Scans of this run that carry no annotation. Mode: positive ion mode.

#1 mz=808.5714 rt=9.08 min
* mz 146.979 intensity 57
* mz 184.071 intensity 100
* mz 185.074 intensity 4
* mz 603.525 intensity 16
* mz 604.528 intensity 7
* mz 625.507 intensity 31
* mz 626.509 intensity 15
* mz 749.496 intensity 31
* mz 750.501 intensity 11
* mz 808.570 intensity 41

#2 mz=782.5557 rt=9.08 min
* mz 146.979 intensity 17
* mz 184.071 intensity 100
* mz 577.510 intensity 5
* mz 599.492 intensity 7
* mz 723.482 intensity 6
* mz 782.556 intensity 11

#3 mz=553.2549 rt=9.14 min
* mz 104.106 intensity 6
* mz 140.072 intensity 10
* mz 184.073 intensity 6
* mz 281.023 intensity 6
* mz 295.187 intensity 7
* mz 343.195 intensity 12
* mz 478.334 intensity 6
* mz 504.339 intensity 9
* mz 506.369 intensity 8
* mz 553.254 intensity 100

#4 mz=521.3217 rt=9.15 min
* mz 184.022 intensity 10
* mz 184.073 intensity 8
* mz 259.124 intensity 9
* mz 305.204 intensity 7
* mz 317.009 intensity 8
* mz 350.383 intensity 7
* mz 402.953 intensity 8
* mz 431.387 intensity 8
* mz 519.384 intensity 12
* mz 521.323 intensity 100

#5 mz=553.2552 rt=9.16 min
* mz 165.083 intensity 6
* mz 167.040 intensity 6
* mz 171.000 intensity 6
* mz 184.070 intensity 9
* mz 299.191 intensity 6
* mz 343.197 intensity 7
* mz 478.329 intensity 10
* mz 506.354 intensity 12
* mz 507.354 intensity 6
* mz 553.254 intensity 100

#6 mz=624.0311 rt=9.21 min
* mz 477.987 intensity 5
* mz 540.005 intensity 13
* mz 558.015 intensity 4
* mz 622.029 intensity 100

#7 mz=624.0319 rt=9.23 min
* mz 393.970 intensity 4
* mz 477.988 intensity 5
* mz 540.005 intensity 13
* mz 622.029 intensity 100

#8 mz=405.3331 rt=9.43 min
* mz 133.103 intensity 19
* mz 146.990 intensity 11
* mz 160.987 intensity 12
* mz 176.040 intensity 13
* mz 184.072 intensity 100
* mz 242.049 intensity 16
* mz 264.268 intensity 48
* mz 265.273 intensity 34
* mz 397.961 intensity 12
* mz 405.336 intensity 19

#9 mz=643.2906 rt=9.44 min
* mz 115.963 intensity 8
* mz 165.027 intensity 4
* mz 184.072 intensity 5
* mz 232.985 intensity 4
* mz 236.942 intensity 4
* mz 264.268 intensity 6
* mz 342.914 intensity 5
* mz 439.240 intensity 4
* mz 641.308 intensity 5
* mz 643.292 intensity 100

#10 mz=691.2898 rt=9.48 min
* mz 184.069 intensity 52
* mz 213.948 intensity 15
* mz 292.156 intensity 15
* mz 293.210 intensity 15
* mz 338.981 intensity 15
* mz 355.211 intensity 20
* mz 373.832 intensity 14
* mz 405.211 intensity 15
* mz 629.308 intensity 15
* mz 691.292 intensity 100

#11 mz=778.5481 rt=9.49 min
* mz 146.977 intensity 82
* mz 184.068 intensity 100
* mz 264.259 intensity 26
* mz 274.085 intensity 29
* mz 387.276 intensity 60
* mz 388.279 intensity 26
* mz 389.289 intensity 25
* mz 577.496 intensity 25
* mz 599.481 intensity 70
* mz 723.467 intensity 46

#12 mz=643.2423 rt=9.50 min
* mz 115.954 intensity 2
* mz 172.104 intensity 3
* mz 216.036 intensity 3
* mz 252.262 intensity 3
* mz 254.927 intensity 2
* mz 279.787 intensity 3
* mz 376.141 intensity 4
* mz 493.043 intensity 2
* mz 622.283 intensity 3
* mz 643.243 intensity 100

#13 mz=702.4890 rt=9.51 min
* mz 135.105 intensity 13
* mz 184.059 intensity 91
* mz 313.251 intensity 29
* mz 314.254 intensity 11
* mz 339.263 intensity 100
* mz 340.266 intensity 23
* mz 563.493 intensity 16
* mz 564.502 intensity 10
* mz 643.242 intensity 14
* mz 645.253 intensity 12

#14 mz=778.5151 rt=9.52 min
* mz 146.969 intensity 45
* mz 184.059 intensity 100
* mz 264.250 intensity 21
* mz 274.070 intensity 27
* mz 387.257 intensity 45
* mz 388.261 intensity 21
* mz 577.479 intensity 16
* mz 591.487 intensity 16
* mz 599.455 intensity 33
* mz 723.430 intensity 25

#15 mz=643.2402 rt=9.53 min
* mz 119.077 intensity 2
* mz 133.076 intensity 2
* mz 144.057 intensity 2
* mz 179.020 intensity 2
* mz 184.065 intensity 2
* mz 264.248 intensity 2
* mz 375.136 intensity 3
* mz 393.152 intensity 3
* mz 623.278 intensity 5
* mz 643.240 intensity 100

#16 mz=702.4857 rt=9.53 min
* mz 155.001 intensity 9
* mz 184.058 intensity 100
* mz 307.279 intensity 7
* mz 313.248 intensity 35
* mz 314.255 intensity 13
* mz 339.263 intensity 60
* mz 340.265 intensity 17
* mz 561.477 intensity 9
* mz 563.493 intensity 9
* mz 643.239 intensity 8

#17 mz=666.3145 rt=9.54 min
* mz 264.249 intensity 6
* mz 265.293 intensity 6
* mz 313.096 intensity 7
* mz 433.124 intensity 7
* mz 540.061 intensity 6
* mz 621.258 intensity 100
* mz 621.978 intensity 11
* mz 622.263 intensity 34
* mz 623.270 intensity 11
* mz 624.285 intensity 6

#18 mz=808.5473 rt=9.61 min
* mz 146.975 intensity 27
* mz 184.065 intensity 100
* mz 603.507 intensity 8
* mz 604.508 intensity 5
* mz 625.489 intensity 20
* mz 626.492 intensity 7
* mz 749.474 intensity 18
* mz 750.480 intensity 6
* mz 808.547 intensity 26

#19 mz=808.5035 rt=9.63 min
* mz 146.968 intensity 24
* mz 184.055 intensity 100
* mz 185.058 intensity 6
* mz 603.474 intensity 6
* mz 625.455 intensity 14
* mz 626.458 intensity 6
* mz 749.435 intensity 15
* mz 750.436 intensity 5
* mz 808.504 intensity 16

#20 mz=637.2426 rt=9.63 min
* mz 147.102 intensity 7
* mz 336.991 intensity 36
* mz 393.048 intensity 39
* mz 469.072 intensity 10
* mz 525.128 intensity 32
* mz 526.131 intensity 12
* mz 581.186 intensity 100
* mz 582.190 intensity 34
* mz 583.192 intensity 7
* mz 637.241 intensity 38

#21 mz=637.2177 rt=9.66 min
* mz 147.096 intensity 7
* mz 336.977 intensity 41
* mz 393.032 intensity 38
* mz 394.034 intensity 6
* mz 469.052 intensity 8
* mz 525.107 intensity 40
* mz 526.110 intensity 9
* mz 581.162 intensity 100
* mz 582.164 intensity 30
* mz 637.216 intensity 29

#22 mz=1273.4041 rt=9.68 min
* mz 581.151 intensity 34
* mz 582.154 intensity 12
* mz 637.206 intensity 100
* mz 638.209 intensity 32
* mz 639.210 intensity 6

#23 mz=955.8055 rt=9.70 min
* mz 393.025 intensity 7
* mz 525.098 intensity 12
* mz 581.152 intensity 67
* mz 582.154 intensity 20
* mz 583.156 intensity 5
* mz 637.206 intensity 100
* mz 638.207 intensity 37
* mz 639.211 intensity 8

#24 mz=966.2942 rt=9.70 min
* mz 525.099 intensity 11
* mz 581.151 intensity 63
* mz 582.153 intensity 22
* mz 583.153 intensity 6
* mz 637.205 intensity 100
* mz 638.208 intensity 37
* mz 639.210 intensity 8
* mz 659.184 intensity 94
* mz 660.186 intensity 34
* mz 661.190 intensity 7

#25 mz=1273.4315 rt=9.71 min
* mz 525.108 intensity 6
* mz 581.164 intensity 43
* mz 582.165 intensity 14
* mz 637.219 intensity 100
* mz 638.221 intensity 36
* mz 639.224 intensity 9

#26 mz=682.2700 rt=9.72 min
* mz 393.035 intensity 24
* mz 394.035 intensity 20
* mz 525.108 intensity 19
* mz 526.109 intensity 42
* mz 581.162 intensity 61
* mz 582.165 intensity 100
* mz 583.171 intensity 53
* mz 637.216 intensity 31
* mz 638.221 intensity 77
* mz 639.222 intensity 35

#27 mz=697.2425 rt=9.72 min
* mz 525.107 intensity 8
* mz 581.163 intensity 26
* mz 582.166 intensity 7
* mz 637.218 intensity 16
* mz 659.197 intensity 100
* mz 660.199 intensity 18

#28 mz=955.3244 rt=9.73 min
* mz 184.048 intensity 33
* mz 264.239 intensity 11
* mz 525.107 intensity 17
* mz 581.163 intensity 46
* mz 582.167 intensity 28
* mz 583.163 intensity 19
* mz 637.214 intensity 100
* mz 638.218 intensity 35
* mz 639.224 intensity 10
* mz 659.189 intensity 15

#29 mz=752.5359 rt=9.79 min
* mz 105.066 intensity 9
* mz 184.067 intensity 100
* mz 185.071 intensity 15
* mz 307.294 intensity 12
* mz 361.263 intensity 62
* mz 362.266 intensity 13
* mz 389.295 intensity 8
* mz 392.279 intensity 16
* mz 577.500 intensity 9
* mz 611.518 intensity 8

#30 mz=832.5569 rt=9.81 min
* mz 124.994 intensity 10
* mz 146.976 intensity 17
* mz 184.068 intensity 100
* mz 504.323 intensity 5
* mz 647.480 intensity 6
* mz 649.496 intensity 22
* mz 650.500 intensity 9
* mz 773.487 intensity 12
* mz 776.513 intensity 6
* mz 832.559 intensity 12

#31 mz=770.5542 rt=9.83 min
* mz 124.999 intensity 5
* mz 146.976 intensity 9
* mz 184.068 intensity 100
* mz 185.070 intensity 5
* mz 194.996 intensity 8
* mz 627.516 intensity 5
* mz 629.536 intensity 24
* mz 630.537 intensity 18
* mz 631.538 intensity 5

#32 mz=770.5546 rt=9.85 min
* mz 133.096 intensity 5
* mz 146.979 intensity 6
* mz 184.069 intensity 100
* mz 185.074 intensity 7
* mz 341.300 intensity 5
* mz 587.486 intensity 5
* mz 627.521 intensity 8
* mz 628.520 intensity 4
* mz 629.535 intensity 30
* mz 630.536 intensity 13

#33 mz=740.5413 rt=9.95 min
* mz 146.978 intensity 27
* mz 162.902 intensity 10
* mz 184.068 intensity 100
* mz 357.201 intensity 11
* mz 363.282 intensity 19
* mz 536.504 intensity 11
* mz 603.517 intensity 13
* mz 681.473 intensity 59
* mz 737.554 intensity 12
* mz 740.539 intensity 59

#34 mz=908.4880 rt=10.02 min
* mz 105.110 intensity 13
* mz 184.069 intensity 15
* mz 185.076 intensity 17
* mz 283.013 intensity 28
* mz 305.972 intensity 100
* mz 306.975 intensity 19
* mz 337.266 intensity 43
* mz 396.309 intensity 13
* mz 649.485 intensity 13
* mz 908.491 intensity 40

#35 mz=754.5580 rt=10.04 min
* mz 146.979 intensity 19
* mz 184.071 intensity 100
* mz 203.175 intensity 10
* mz 294.312 intensity 10
* mz 361.269 intensity 53
* mz 362.272 intensity 21
* mz 389.300 intensity 8
* mz 392.287 intensity 24
* mz 393.289 intensity 10
* mz 573.480 intensity 8

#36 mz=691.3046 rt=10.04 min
* mz 168.060 intensity 7
* mz 184.070 intensity 30
* mz 185.022 intensity 7
* mz 203.096 intensity 8
* mz 237.106 intensity 7
* mz 320.085 intensity 8
* mz 393.183 intensity 10
* mz 601.427 intensity 10
* mz 689.333 intensity 9
* mz 691.305 intensity 100

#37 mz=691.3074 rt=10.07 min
* mz 184.072 intensity 28
* mz 223.093 intensity 12
* mz 313.276 intensity 12
* mz 338.959 intensity 12
* mz 393.173 intensity 24
* mz 439.131 intensity 32
* mz 551.503 intensity 18
* mz 552.504 intensity 15
* mz 689.318 intensity 22
* mz 691.303 intensity 100

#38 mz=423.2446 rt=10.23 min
* mz 158.993 intensity 55
* mz 160.988 intensity 43
* mz 170.992 intensity 100
* mz 173.007 intensity 52
* mz 174.987 intensity 80
* mz 184.985 intensity 93
* mz 185.007 intensity 57
* mz 189.002 intensity 71
* mz 198.996 intensity 44
* mz 341.193 intensity 49

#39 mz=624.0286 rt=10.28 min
* mz 477.984 intensity 6
* mz 540.001 intensity 13
* mz 558.011 intensity 4
* mz 622.024 intensity 100

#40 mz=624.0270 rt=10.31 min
* mz 477.984 intensity 6
* mz 540.001 intensity 13
* mz 558.010 intensity 5
* mz 622.024 intensity 100

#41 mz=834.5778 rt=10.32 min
* mz 146.977 intensity 24
* mz 184.068 intensity 100
* mz 649.504 intensity 10
* mz 650.508 intensity 8
* mz 651.516 intensity 15
* mz 652.529 intensity 7
* mz 775.503 intensity 8
* mz 776.506 intensity 7
* mz 832.567 intensity 8
* mz 834.577 intensity 15

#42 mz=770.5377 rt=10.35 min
* mz 146.975 intensity 22
* mz 184.064 intensity 100
* mz 185.066 intensity 6
* mz 341.290 intensity 8
* mz 565.497 intensity 7
* mz 587.474 intensity 5
* mz 627.508 intensity 11
* mz 629.523 intensity 28
* mz 630.525 intensity 13
* mz 770.531 intensity 7

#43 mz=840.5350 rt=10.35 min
* mz 145.098 intensity 7
* mz 184.065 intensity 100
* mz 185.064 intensity 16
* mz 341.289 intensity 10
* mz 653.518 intensity 17
* mz 654.520 intensity 10
* mz 655.535 intensity 58
* mz 656.539 intensity 20
* mz 657.546 intensity 10
* mz 837.581 intensity 9

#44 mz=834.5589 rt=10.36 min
* mz 146.974 intensity 18
* mz 184.065 intensity 100
* mz 629.521 intensity 5
* mz 649.483 intensity 9
* mz 650.493 intensity 9
* mz 651.501 intensity 15
* mz 652.507 intensity 6
* mz 775.488 intensity 13
* mz 832.542 intensity 14
* mz 834.560 intensity 11

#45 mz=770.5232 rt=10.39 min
* mz 109.094 intensity 6
* mz 146.972 intensity 14
* mz 184.062 intensity 100
* mz 185.063 intensity 5
* mz 587.460 intensity 8
* mz 627.492 intensity 6
* mz 629.509 intensity 20
* mz 630.512 intensity 13
* mz 631.513 intensity 9
* mz 711.451 intensity 10

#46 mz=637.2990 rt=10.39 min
* mz 165.019 intensity 100
* mz 184.063 intensity 30
* mz 241.044 intensity 48
* mz 297.106 intensity 52
* mz 353.166 intensity 81
* mz 354.168 intensity 23
* mz 525.179 intensity 39
* mz 581.197 intensity 33
* mz 581.239 intensity 90
* mz 637.302 intensity 76

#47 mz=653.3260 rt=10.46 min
* mz 161.030 intensity 8
* mz 179.030 intensity 7
* mz 184.067 intensity 6
* mz 264.263 intensity 6
* mz 281.125 intensity 6
* mz 367.196 intensity 14
* mz 385.209 intensity 6
* mz 447.164 intensity 6
* mz 597.264 intensity 14
* mz 653.325 intensity 100

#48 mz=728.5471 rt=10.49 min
* mz 184.070 intensity 58
* mz 307.290 intensity 20
* mz 315.126 intensity 15
* mz 337.268 intensity 76
* mz 338.269 intensity 22
* mz 339.285 intensity 100
* mz 340.294 intensity 31
* mz 365.246 intensity 16
* mz 390.263 intensity 24
* mz 623.316 intensity 20

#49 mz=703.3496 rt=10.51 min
* mz 184.073 intensity 100
* mz 313.276 intensity 15
* mz 339.290 intensity 44
* mz 340.294 intensity 13
* mz 364.255 intensity 10
* mz 393.182 intensity 42
* mz 439.142 intensity 42
* mz 440.141 intensity 10
* mz 563.534 intensity 13
* mz 703.350 intensity 40

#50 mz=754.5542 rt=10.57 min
* mz 146.976 intensity 23
* mz 184.070 intensity 100
* mz 203.176 intensity 14
* mz 307.292 intensity 13
* mz 361.266 intensity 74
* mz 362.269 intensity 27
* mz 363.279 intensity 16
* mz 389.295 intensity 26
* mz 392.284 intensity 31
* mz 697.467 intensity 14

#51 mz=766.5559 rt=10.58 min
* mz 146.979 intensity 22
* mz 184.069 intensity 100
* mz 185.072 intensity 21
* mz 274.086 intensity 13
* mz 341.301 intensity 12
* mz 389.292 intensity 22
* mz 627.518 intensity 21
* mz 629.535 intensity 28
* mz 707.487 intensity 13
* mz 766.556 intensity 29

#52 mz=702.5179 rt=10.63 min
* mz 184.066 intensity 100
* mz 311.246 intensity 8
* mz 313.263 intensity 23
* mz 339.278 intensity 49
* mz 340.282 intensity 10
* mz 364.249 intensity 12
* mz 563.512 intensity 9
* mz 564.520 intensity 9
* mz 659.268 intensity 31
* mz 660.265 intensity 13

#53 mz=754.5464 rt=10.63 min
* mz 146.978 intensity 12
* mz 184.066 intensity 100
* mz 307.290 intensity 14
* mz 361.262 intensity 75
* mz 362.266 intensity 22
* mz 363.274 intensity 17
* mz 389.291 intensity 13
* mz 392.281 intensity 19
* mz 611.518 intensity 17
* mz 613.535 intensity 18

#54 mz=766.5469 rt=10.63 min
* mz 146.977 intensity 30
* mz 184.067 intensity 100
* mz 185.069 intensity 17
* mz 264.261 intensity 13
* mz 361.260 intensity 13
* mz 389.292 intensity 16
* mz 629.527 intensity 29
* mz 707.475 intensity 19
* mz 708.476 intensity 14
* mz 766.544 intensity 15

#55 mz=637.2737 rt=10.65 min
* mz 147.108 intensity 6
* mz 215.131 intensity 4
* mz 269.115 intensity 4
* mz 393.064 intensity 3
* mz 449.127 intensity 30
* mz 450.128 intensity 7
* mz 451.128 intensity 3
* mz 581.215 intensity 11
* mz 582.220 intensity 3
* mz 637.273 intensity 100

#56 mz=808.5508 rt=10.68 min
* mz 146.976 intensity 20
* mz 184.066 intensity 100
* mz 603.509 intensity 5
* mz 625.491 intensity 12
* mz 626.495 intensity 4
* mz 749.479 intensity 9
* mz 750.481 intensity 5
* mz 808.550 intensity 13

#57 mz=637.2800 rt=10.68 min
* mz 147.109 intensity 4
* mz 184.064 intensity 5
* mz 213.060 intensity 5
* mz 271.200 intensity 7
* mz 351.151 intensity 4
* mz 449.132 intensity 31
* mz 450.136 intensity 5
* mz 581.221 intensity 15
* mz 582.224 intensity 8
* mz 637.280 intensity 100

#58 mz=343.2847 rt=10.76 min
* mz 95.074 intensity 9
* mz 99.006 intensity 9
* mz 175.113 intensity 12
* mz 184.073 intensity 100
* mz 191.185 intensity 9
* mz 222.220 intensity 12
* mz 257.262 intensity 9
* mz 264.268 intensity 47
* mz 265.269 intensity 11
* mz 341.257 intensity 9

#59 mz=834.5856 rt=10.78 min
* mz 146.978 intensity 38
* mz 184.070 intensity 100
* mz 629.542 intensity 13
* mz 630.544 intensity 13
* mz 651.522 intensity 31
* mz 652.530 intensity 11
* mz 653.534 intensity 7
* mz 775.514 intensity 25
* mz 776.512 intensity 16
* mz 834.586 intensity 42

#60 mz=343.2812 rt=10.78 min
* mz 95.081 intensity 9
* mz 123.112 intensity 9
* mz 143.060 intensity 9
* mz 153.126 intensity 11
* mz 173.120 intensity 9
* mz 184.071 intensity 100
* mz 189.127 intensity 10
* mz 215.892 intensity 11
* mz 264.264 intensity 46
* mz 265.268 intensity 13

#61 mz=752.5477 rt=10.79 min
* mz 121.099 intensity 5
* mz 184.071 intensity 100
* mz 185.074 intensity 18
* mz 186.077 intensity 8
* mz 269.224 intensity 4
* mz 361.269 intensity 19
* mz 362.271 intensity 11
* mz 363.283 intensity 13
* mz 392.287 intensity 10
* mz 749.573 intensity 4

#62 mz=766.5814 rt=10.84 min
* mz 146.984 intensity 41
* mz 184.076 intensity 100
* mz 185.077 intensity 17
* mz 274.095 intensity 17
* mz 341.310 intensity 14
* mz 389.307 intensity 14
* mz 629.557 intensity 20
* mz 707.510 intensity 26
* mz 709.517 intensity 16
* mz 766.583 intensity 20

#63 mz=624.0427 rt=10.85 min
* mz 393.977 intensity 4
* mz 477.995 intensity 5
* mz 540.013 intensity 13
* mz 558.022 intensity 4
* mz 622.039 intensity 100

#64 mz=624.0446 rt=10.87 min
* mz 455.995 intensity 4
* mz 477.998 intensity 5
* mz 540.016 intensity 13
* mz 622.041 intensity 100

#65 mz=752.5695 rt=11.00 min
* mz 184.076 intensity 100
* mz 185.079 intensity 20
* mz 294.317 intensity 8
* mz 307.304 intensity 9
* mz 361.280 intensity 34
* mz 362.280 intensity 6
* mz 363.295 intensity 31
* mz 364.301 intensity 6
* mz 392.299 intensity 16
* mz 611.549 intensity 7

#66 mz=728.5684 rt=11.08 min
* mz 146.982 intensity 22
* mz 184.074 intensity 100
* mz 337.276 intensity 50
* mz 338.279 intensity 20
* mz 339.294 intensity 28
* mz 365.313 intensity 17
* mz 392.294 intensity 27
* mz 544.512 intensity 19
* mz 668.506 intensity 18
* mz 669.505 intensity 16

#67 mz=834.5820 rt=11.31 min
* mz 146.979 intensity 54
* mz 184.070 intensity 100
* mz 629.535 intensity 20
* mz 651.520 intensity 35
* mz 652.523 intensity 18
* mz 653.530 intensity 8
* mz 775.511 intensity 30
* mz 776.514 intensity 17
* mz 777.520 intensity 5
* mz 834.584 intensity 42

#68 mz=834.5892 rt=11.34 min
* mz 146.980 intensity 59
* mz 184.071 intensity 100
* mz 629.543 intensity 13
* mz 630.542 intensity 7
* mz 651.525 intensity 44
* mz 652.529 intensity 17
* mz 653.538 intensity 7
* mz 775.516 intensity 32
* mz 776.518 intensity 21
* mz 834.590 intensity 48

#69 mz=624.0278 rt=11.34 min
* mz 477.984 intensity 5
* mz 540.000 intensity 14
* mz 558.010 intensity 5
* mz 622.024 intensity 100

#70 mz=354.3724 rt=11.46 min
* mz 124.048 intensity 11
* mz 184.074 intensity 27
* mz 185.076 intensity 10
* mz 203.022 intensity 10
* mz 265.159 intensity 10
* mz 265.265 intensity 10
* mz 284.294 intensity 26
* mz 285.306 intensity 18
* mz 294.128 intensity 10
* mz 354.374 intensity 100

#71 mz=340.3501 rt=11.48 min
* mz 102.089 intensity 16
* mz 130.123 intensity 8
* mz 140.006 intensity 8
* mz 151.076 intensity 8
* mz 177.162 intensity 8
* mz 210.145 intensity 9
* mz 256.254 intensity 9
* mz 268.261 intensity 7
* mz 338.341 intensity 13
* mz 340.352 intensity 100

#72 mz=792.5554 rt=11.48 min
* mz 146.977 intensity 6
* mz 184.070 intensity 100
* mz 185.073 intensity 7
* mz 265.251 intensity 6
* mz 339.284 intensity 4
* mz 352.277 intensity 4
* mz 605.539 intensity 48
* mz 606.542 intensity 25
* mz 607.545 intensity 9
* mz 655.550 intensity 4

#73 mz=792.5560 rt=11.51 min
* mz 124.996 intensity 4
* mz 146.977 intensity 4
* mz 184.070 intensity 100
* mz 265.248 intensity 5
* mz 605.539 intensity 48
* mz 606.541 intensity 22
* mz 607.540 intensity 7

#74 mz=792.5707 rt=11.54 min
* mz 184.073 intensity 100
* mz 185.075 intensity 6
* mz 265.251 intensity 4
* mz 267.268 intensity 5
* mz 339.287 intensity 5
* mz 605.549 intensity 48
* mz 606.553 intensity 20
* mz 607.556 intensity 5

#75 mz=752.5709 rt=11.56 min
* mz 184.077 intensity 100
* mz 185.079 intensity 13
* mz 186.081 intensity 8
* mz 294.321 intensity 7
* mz 307.306 intensity 8
* mz 361.280 intensity 16
* mz 362.286 intensity 7
* mz 363.295 intensity 37
* mz 364.299 intensity 5
* mz 392.300 intensity 16

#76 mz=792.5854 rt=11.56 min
* mz 184.077 intensity 100
* mz 265.259 intensity 5
* mz 341.308 intensity 4
* mz 605.562 intensity 50
* mz 606.564 intensity 27
* mz 607.563 intensity 6

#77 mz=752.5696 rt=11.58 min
* mz 184.076 intensity 100
* mz 185.080 intensity 15
* mz 186.079 intensity 13
* mz 203.182 intensity 7
* mz 307.302 intensity 8
* mz 361.280 intensity 26
* mz 363.295 intensity 47
* mz 364.294 intensity 16
* mz 392.298 intensity 13
* mz 613.564 intensity 7

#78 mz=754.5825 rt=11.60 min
* mz 125.001 intensity 5
* mz 146.984 intensity 6
* mz 184.075 intensity 100
* mz 185.080 intensity 4
* mz 307.302 intensity 6
* mz 361.278 intensity 18
* mz 363.293 intensity 39
* mz 364.296 intensity 10
* mz 392.295 intensity 14
* mz 613.562 intensity 6

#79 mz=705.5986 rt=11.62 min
* mz 125.000 intensity 4
* mz 184.075 intensity 100
* mz 185.079 intensity 10
* mz 339.290 intensity 10

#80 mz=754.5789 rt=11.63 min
* mz 125.000 intensity 9
* mz 146.983 intensity 8
* mz 184.074 intensity 100
* mz 185.079 intensity 6
* mz 294.315 intensity 8
* mz 307.303 intensity 7
* mz 361.277 intensity 12
* mz 363.292 intensity 44
* mz 364.297 intensity 16
* mz 392.296 intensity 10

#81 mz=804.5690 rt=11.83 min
* mz 146.985 intensity 11
* mz 184.076 intensity 100
* mz 185.079 intensity 10
* mz 621.493 intensity 7
* mz 622.502 intensity 5
* mz 804.563 intensity 5

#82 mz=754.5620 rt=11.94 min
* mz 146.981 intensity 17
* mz 184.071 intensity 100
* mz 294.310 intensity 13
* mz 361.267 intensity 42
* mz 362.275 intensity 11
* mz 363.282 intensity 63
* mz 364.286 intensity 25
* mz 389.301 intensity 12
* mz 392.287 intensity 21
* mz 697.464 intensity 11

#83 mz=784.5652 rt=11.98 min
* mz 146.978 intensity 26
* mz 184.069 intensity 100
* mz 185.072 intensity 4
* mz 389.295 intensity 4
* mz 390.298 intensity 5
* mz 579.521 intensity 6
* mz 601.504 intensity 10
* mz 725.493 intensity 9
* mz 784.565 intensity 15

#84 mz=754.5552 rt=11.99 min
* mz 135.114 intensity 14
* mz 146.979 intensity 18
* mz 184.069 intensity 100
* mz 269.216 intensity 11
* mz 361.264 intensity 52
* mz 362.270 intensity 16
* mz 363.281 intensity 51
* mz 364.284 intensity 16
* mz 389.297 intensity 10
* mz 392.284 intensity 29

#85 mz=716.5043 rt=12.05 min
* mz 109.096 intensity 6
* mz 124.997 intensity 7
* mz 184.069 intensity 100
* mz 239.228 intensity 7
* mz 337.266 intensity 6
* mz 340.281 intensity 6
* mz 378.270 intensity 6
* mz 575.491 intensity 61
* mz 576.493 intensity 23
* mz 577.500 intensity 13

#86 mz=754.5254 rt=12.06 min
* mz 146.978 intensity 76
* mz 184.069 intensity 100
* mz 361.266 intensity 60
* mz 363.280 intensity 47
* mz 364.283 intensity 22
* mz 389.293 intensity 20
* mz 392.283 intensity 25
* mz 571.456 intensity 33
* mz 695.448 intensity 21
* mz 754.520 intensity 39

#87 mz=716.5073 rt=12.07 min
* mz 109.099 intensity 6
* mz 124.996 intensity 7
* mz 184.069 intensity 100
* mz 239.226 intensity 7
* mz 308.293 intensity 8
* mz 313.270 intensity 7
* mz 339.279 intensity 20
* mz 575.489 intensity 68
* mz 576.494 intensity 29
* mz 577.501 intensity 17

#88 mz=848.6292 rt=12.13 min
* mz 184.069 intensity 100
* mz 185.071 intensity 12
* mz 661.595 intensity 4
* mz 848.629 intensity 12

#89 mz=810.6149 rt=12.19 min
* mz 146.984 intensity 31
* mz 184.077 intensity 100
* mz 185.079 intensity 6
* mz 208.003 intensity 5
* mz 605.562 intensity 9
* mz 627.544 intensity 15
* mz 628.548 intensity 7
* mz 751.540 intensity 10
* mz 752.543 intensity 6
* mz 810.614 intensity 19

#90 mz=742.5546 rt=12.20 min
* mz 146.985 intensity 4
* mz 184.077 intensity 100
* mz 601.530 intensity 17
* mz 602.533 intensity 8
* mz 603.542 intensity 8
* mz 605.561 intensity 19

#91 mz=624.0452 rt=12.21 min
* mz 393.979 intensity 4
* mz 477.999 intensity 7
* mz 540.016 intensity 15
* mz 558.026 intensity 4
* mz 622.042 intensity 100

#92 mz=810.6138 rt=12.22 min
* mz 146.984 intensity 39
* mz 184.077 intensity 100
* mz 208.001 intensity 5
* mz 605.560 intensity 10
* mz 606.568 intensity 5
* mz 627.543 intensity 16
* mz 628.548 intensity 8
* mz 751.539 intensity 18
* mz 752.542 intensity 7
* mz 810.615 intensity 21

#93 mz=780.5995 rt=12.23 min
* mz 146.984 intensity 35
* mz 184.077 intensity 100
* mz 389.311 intensity 30
* mz 390.315 intensity 8
* mz 392.303 intensity 6
* mz 575.515 intensity 9
* mz 597.496 intensity 10
* mz 601.528 intensity 6
* mz 721.492 intensity 9
* mz 725.523 intensity 6

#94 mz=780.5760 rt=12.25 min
* mz 146.984 intensity 36
* mz 184.076 intensity 100
* mz 389.311 intensity 37
* mz 390.317 intensity 11
* mz 392.297 intensity 12
* mz 575.516 intensity 10
* mz 597.496 intensity 18
* mz 598.501 intensity 12
* mz 721.491 intensity 14
* mz 725.521 intensity 8

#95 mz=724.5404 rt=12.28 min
* mz 119.087 intensity 10
* mz 145.102 intensity 13
* mz 184.076 intensity 36
* mz 203.183 intensity 13
* mz 266.289 intensity 14
* mz 279.273 intensity 15
* mz 361.281 intensity 100
* mz 362.281 intensity 35
* mz 364.268 intensity 26
* mz 583.517 intensity 11

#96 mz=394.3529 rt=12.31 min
* mz 106.068 intensity 1
* mz 134.099 intensity 20
* mz 135.102 intensity 2
* mz 158.974 intensity 1
* mz 190.164 intensity 1
* mz 322.256 intensity 5
* mz 323.267 intensity 6
* mz 324.273 intensity 2
* mz 340.834 intensity 1
* mz 394.354 intensity 100

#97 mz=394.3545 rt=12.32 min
* mz 106.066 intensity 1
* mz 134.099 intensity 15
* mz 135.102 intensity 1
* mz 282.226 intensity 1
* mz 322.257 intensity 4
* mz 323.267 intensity 5
* mz 324.272 intensity 1
* mz 394.355 intensity 100

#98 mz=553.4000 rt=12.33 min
* mz 263.202 intensity 7
* mz 264.214 intensity 5
* mz 312.183 intensity 8
* mz 313.187 intensity 100
* mz 314.189 intensity 10
* mz 315.181 intensity 6
* mz 551.310 intensity 4
* mz 553.398 intensity 43

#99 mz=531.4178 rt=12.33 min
* mz 80.944 intensity 14
* mz 105.002 intensity 100
* mz 107.000 intensity 19
* mz 123.014 intensity 15
* mz 167.113 intensity 14
* mz 177.028 intensity 19
* mz 273.193 intensity 18
* mz 345.215 intensity 38
* mz 346.217 intensity 13
* mz 441.832 intensity 13

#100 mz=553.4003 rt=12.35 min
* mz 207.163 intensity 10
* mz 263.203 intensity 17
* mz 264.208 intensity 10
* mz 264.269 intensity 9
* mz 282.278 intensity 9
* mz 300.301 intensity 18
* mz 313.187 intensity 100
* mz 314.189 intensity 37
* mz 550.628 intensity 12
* mz 553.399 intensity 54

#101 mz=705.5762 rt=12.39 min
* mz 184.076 intensity 88
* mz 282.283 intensity 18
* mz 313.277 intensity 100
* mz 314.281 intensity 49
* mz 338.286 intensity 27
* mz 339.297 intensity 62
* mz 340.301 intensity 22
* mz 364.266 intensity 20
* mz 392.303 intensity 24
* mz 564.560 intensity 19

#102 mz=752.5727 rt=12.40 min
* mz 129.056 intensity 8
* mz 184.076 intensity 13
* mz 203.184 intensity 11
* mz 361.281 intensity 100
* mz 362.282 intensity 13
* mz 363.296 intensity 22
* mz 387.294 intensity 9
* mz 389.309 intensity 10
* mz 390.280 intensity 9
* mz 392.301 intensity 22

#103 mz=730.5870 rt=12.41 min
* mz 184.077 intensity 100
* mz 294.321 intensity 5
* mz 308.307 intensity 5
* mz 337.280 intensity 9
* mz 339.295 intensity 43
* mz 340.299 intensity 13
* mz 367.325 intensity 7
* mz 392.296 intensity 8
* mz 589.531 intensity 7
* mz 589.569 intensity 6

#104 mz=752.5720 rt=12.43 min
* mz 121.103 intensity 18
* mz 133.103 intensity 14
* mz 184.077 intensity 28
* mz 203.181 intensity 21
* mz 294.323 intensity 13
* mz 361.280 intensity 100
* mz 362.287 intensity 21
* mz 363.294 intensity 16
* mz 389.310 intensity 19
* mz 392.297 intensity 28

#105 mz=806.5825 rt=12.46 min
* mz 146.984 intensity 100
* mz 184.076 intensity 96
* mz 605.559 intensity 21
* mz 623.512 intensity 32
* mz 624.511 intensity 14
* mz 627.541 intensity 57
* mz 747.504 intensity 24
* mz 748.509 intensity 15
* mz 751.537 intensity 26
* mz 806.582 intensity 51

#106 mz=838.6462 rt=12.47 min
* mz 146.985 intensity 9
* mz 184.076 intensity 100
* mz 184.102 intensity 6
* mz 185.077 intensity 9
* mz 651.549 intensity 7
* mz 653.568 intensity 8
* mz 655.580 intensity 11
* mz 656.576 intensity 6
* mz 836.626 intensity 7
* mz 838.652 intensity 16

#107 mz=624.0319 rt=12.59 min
* mz 475.993 intensity 5
* mz 477.989 intensity 6
* mz 540.005 intensity 15
* mz 558.018 intensity 5
* mz 622.029 intensity 100

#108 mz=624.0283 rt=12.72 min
* mz 455.983 intensity 4
* mz 477.985 intensity 5
* mz 540.001 intensity 13
* mz 622.024 intensity 100

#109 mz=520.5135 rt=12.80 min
* mz 252.270 intensity 24
* mz 264.270 intensity 100
* mz 264.316 intensity 7
* mz 265.274 intensity 17
* mz 265.310 intensity 7
* mz 282.282 intensity 16
* mz 311.940 intensity 6
* mz 371.196 intensity 6
* mz 460.821 intensity 9
* mz 502.511 intensity 6

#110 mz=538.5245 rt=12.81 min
* mz 252.271 intensity 14
* mz 264.271 intensity 100
* mz 265.274 intensity 21
* mz 282.281 intensity 21

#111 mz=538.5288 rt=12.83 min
* mz 252.273 intensity 11
* mz 264.273 intensity 100
* mz 265.277 intensity 18
* mz 282.284 intensity 17
* mz 283.286 intensity 6

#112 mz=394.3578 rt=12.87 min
* mz 134.101 intensity 20
* mz 184.081 intensity 53
* mz 186.093 intensity 12
* mz 226.167 intensity 11
* mz 236.259 intensity 13
* mz 263.221 intensity 12
* mz 264.277 intensity 54
* mz 265.277 intensity 23
* mz 285.117 intensity 12
* mz 394.357 intensity 100

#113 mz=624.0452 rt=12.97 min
* mz 477.999 intensity 6
* mz 540.017 intensity 15
* mz 558.027 intensity 6
* mz 622.043 intensity 100

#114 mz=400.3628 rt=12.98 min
* mz 95.086 intensity 12
* mz 135.104 intensity 14
* mz 173.139 intensity 11
* mz 184.081 intensity 10
* mz 192.086 intensity 11
* mz 251.264 intensity 11
* mz 315.185 intensity 10
* mz 386.352 intensity 11
* mz 398.351 intensity 10
* mz 400.365 intensity 100

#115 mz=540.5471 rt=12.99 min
* mz 256.269 intensity 51
* mz 257.272 intensity 24
* mz 265.279 intensity 16
* mz 266.290 intensity 62
* mz 267.296 intensity 26
* mz 284.301 intensity 100
* mz 285.309 intensity 18
* mz 302.310 intensity 20
* mz 522.533 intensity 67
* mz 523.537 intensity 22

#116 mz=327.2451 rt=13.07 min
* mz 148.094 intensity 10
* mz 158.971 intensity 9
* mz 165.120 intensity 10
* mz 186.231 intensity 8
* mz 190.105 intensity 12
* mz 207.130 intensity 9
* mz 211.119 intensity 8
* mz 230.150 intensity 8
* mz 263.892 intensity 9
* mz 327.246 intensity 100

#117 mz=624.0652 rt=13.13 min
* mz 476.017 intensity 4
* mz 478.012 intensity 7
* mz 540.033 intensity 12
* mz 622.061 intensity 100

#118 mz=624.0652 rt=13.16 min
* mz 393.990 intensity 5
* mz 478.015 intensity 6
* mz 540.034 intensity 13
* mz 558.044 intensity 5
* mz 622.063 intensity 100

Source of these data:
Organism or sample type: Homo sapiens
MS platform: maXis
Preparation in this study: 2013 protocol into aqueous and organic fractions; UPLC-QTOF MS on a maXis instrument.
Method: organic extract, maXis
Material: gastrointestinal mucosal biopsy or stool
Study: Human dataset
Repository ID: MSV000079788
